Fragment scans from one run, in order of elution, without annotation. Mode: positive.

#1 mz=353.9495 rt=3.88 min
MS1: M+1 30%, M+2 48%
285.9094	100
256.9655	79
59.0599	63
340.9260	63
98.9859	32
199.9810	32
221.9644	32
312.9272	32
313.9274	32
341.9283	32

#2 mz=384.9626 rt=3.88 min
322.9985	100
70.0690	67
240.9880	67
312.9322	67
340.9337	67
40.9245	33
41.0433	33
51.9936	33
77.9292	33
84.9331	33

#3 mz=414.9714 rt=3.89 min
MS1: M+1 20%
256.9723	100
189.2325	22
274.9849	22
295.0252	22
43.0443	11
60.0555	11
81.9014	11
83.9516	11
98.9803	11
112.1038	11

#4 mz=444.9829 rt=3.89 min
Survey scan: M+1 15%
312.9397	100
330.9525	19
341.0246	19
384.9593	19
60.0566	13
73.0493	13
137.0754	13
256.9768	13
325.0147	13
59.0642	6

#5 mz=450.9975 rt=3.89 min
308.9671	100
59.0631	40
84.0327	40
312.9546	40
390.9772	40
49.9350	20
103.0196	20
135.0133	20
137.0721	20
150.0154	20

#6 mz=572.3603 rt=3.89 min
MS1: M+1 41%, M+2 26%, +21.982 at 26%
157.1751	100
179.0554	100
340.2723	100
425.3157	100
451.9679	100
572.3536	100
47.9841	50
52.0362	50
78.9136	50
139.8420	50

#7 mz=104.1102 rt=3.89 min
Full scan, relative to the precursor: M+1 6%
58.0661	100
60.0816	87
45.0353	28
44.0551	10
59.0749	10
43.0203	7
59.9020	3
71.0772	3
77.0421	3
78.0445	3

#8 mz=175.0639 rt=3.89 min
70.0666	100
60.0565	11
59.0739	7
72.0795	7
116.0725	7
130.0706	7
43.0203	4
58.9454	4
61.0331	4
71.0499	4

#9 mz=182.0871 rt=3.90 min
98.9775	100
99.9825	54
83.0001	19
54.9853	9
71.9531	9
111.0053	7
56.9662	4
91.0543	4
101.0110	4
139.1265	4

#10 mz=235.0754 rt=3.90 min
98.9789	100
139.0271	50
192.1629	50
54.9832	25
59.0501	25
76.1075	25
83.0039	25
100.9898	25
110.9950	25
112.0457	25

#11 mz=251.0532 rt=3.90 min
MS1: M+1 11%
98.9761	100
223.9809	92
196.9675	39
56.9641	16
59.0512	16
100.9940	16
128.9861	16
131.0002	16
155.0048	16
56.0502	8

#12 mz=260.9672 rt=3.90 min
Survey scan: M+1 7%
98.9775	100
102.9696	39
56.9651	26
86.9747	26
99.9797	26
154.9314	26
85.0496	13
111.8866	13
141.0360	13
143.0073	13

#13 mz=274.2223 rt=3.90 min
86.1001	100
144.1051	100
46.0682	50
60.0457	50
79.0547	50
79.9205	50
88.0712	50
93.0702	50
95.0492	50
98.9845	50

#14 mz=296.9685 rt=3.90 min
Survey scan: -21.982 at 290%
214.9642	100
154.9331	35
196.9537	35
172.9512	24
236.1646	24
46.0673	12
98.9775	12
110.0745	12
117.0740	12
144.8196	12

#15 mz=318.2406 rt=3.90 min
85.0315	100
147.0828	100
214.9601	100
69.0773	50
98.9817	50
121.0501	50
127.0526	50
148.9602	50
154.9331	50
155.0836	50

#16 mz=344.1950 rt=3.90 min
72.0807	100
116.0740	92
98.9859	86
198.9864	46
210.9691	46
327.0978	46
70.0701	31
89.0605	31
130.0513	31
186.8946	31

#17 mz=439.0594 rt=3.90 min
378.0964	100
379.1082	100
405.1729	100
112.0755	50
189.1338	50
198.7783	50
206.9831	50
230.9883	50
249.7224	50
289.0043	50

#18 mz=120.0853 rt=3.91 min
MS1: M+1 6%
77.0409	100
103.0580	82
91.0570	27
120.0857	6
53.0405	6
51.0253	5
93.0743	5
102.0489	3
105.0492	3
65.0428	3

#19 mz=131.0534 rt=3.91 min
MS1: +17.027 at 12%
77.0397	100
103.0566	69
53.0395	31
91.0570	26
41.0388	10
102.0475	10
50.0164	7
51.0223	7
65.0417	7
71.0713	7

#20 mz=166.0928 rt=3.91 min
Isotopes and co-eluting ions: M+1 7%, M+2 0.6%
120.0841	100
103.0580	47
93.0729	7
77.0409	6
79.0559	4
91.0570	3

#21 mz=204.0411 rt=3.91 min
67.9813	100
102.9738	48
190.0220	36
56.9694	21
65.9652	21
71.9531	21
81.9955	21
83.9811	14
103.9588	14
112.9804	14

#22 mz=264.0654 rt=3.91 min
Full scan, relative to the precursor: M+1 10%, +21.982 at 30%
67.9825	100
204.0417	56
98.9775	55
186.0272	47
147.0164	39
190.0239	35
176.0441	31
56.9651	28
160.0458	27
158.0325	13

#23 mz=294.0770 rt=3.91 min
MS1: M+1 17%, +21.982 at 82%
204.0396	100
67.9813	68
176.0478	45
186.0272	33
190.0297	33
78.9760	17
98.9747	17
147.0198	17
158.0360	17
54.9707	8

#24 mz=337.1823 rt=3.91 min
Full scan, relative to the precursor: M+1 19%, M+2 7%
198.1012	100
216.1134	53
122.0744	31
182.0900	10
59.0631	5
81.0464	5
98.9775	5
154.0946	5
166.0899	5
204.0356	5

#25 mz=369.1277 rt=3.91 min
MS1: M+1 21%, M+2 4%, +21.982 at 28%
204.0396	100
147.0164	13
186.0253	11
176.0422	9
67.9813	8
222.0542	8
120.0826	6
369.1241	6
160.0476	5
56.9662	4

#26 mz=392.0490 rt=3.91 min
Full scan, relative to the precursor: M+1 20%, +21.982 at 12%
204.0417	100
228.0162	45
120.0888	27
320.0247	27
301.0515	21
176.0460	16
186.0349	16
188.0569	16
302.0131	16
79.9544	11

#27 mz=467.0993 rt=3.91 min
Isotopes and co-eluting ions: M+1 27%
467.0935	100
320.0222	16
376.0333	13
375.0365	6
228.0225	4
243.0583	4
302.0131	4
392.1282	4
407.0846	4
77.8907	2

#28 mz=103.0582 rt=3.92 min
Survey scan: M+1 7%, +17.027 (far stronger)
77.0421	100
51.0253	23
103.0565	12
53.0405	8
50.0184	2

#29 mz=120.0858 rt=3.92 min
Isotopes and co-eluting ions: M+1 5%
77.0409	100
103.0580	88
91.0570	36
120.0841	7
53.0405	6
93.0715	5
51.0243	4
105.0477	4
65.0394	4
102.0503	4

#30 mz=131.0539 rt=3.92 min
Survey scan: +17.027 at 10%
77.0396	100
103.0551	92
120.0826	29
53.0395	25
91.0570	23
105.0492	8
51.0263	7
65.0405	5
102.0503	5
50.0154	3

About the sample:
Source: Homo sapiens
MS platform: ABI Sciex 6600 TripleTOF
Sample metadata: genotype: wild type; strain: MCF-7; material: breast cancer cells; chromatography: Reversed phase; ACQUITY UPLC BEH Amide (100 x 2.1mm,1.7um)
Dataset: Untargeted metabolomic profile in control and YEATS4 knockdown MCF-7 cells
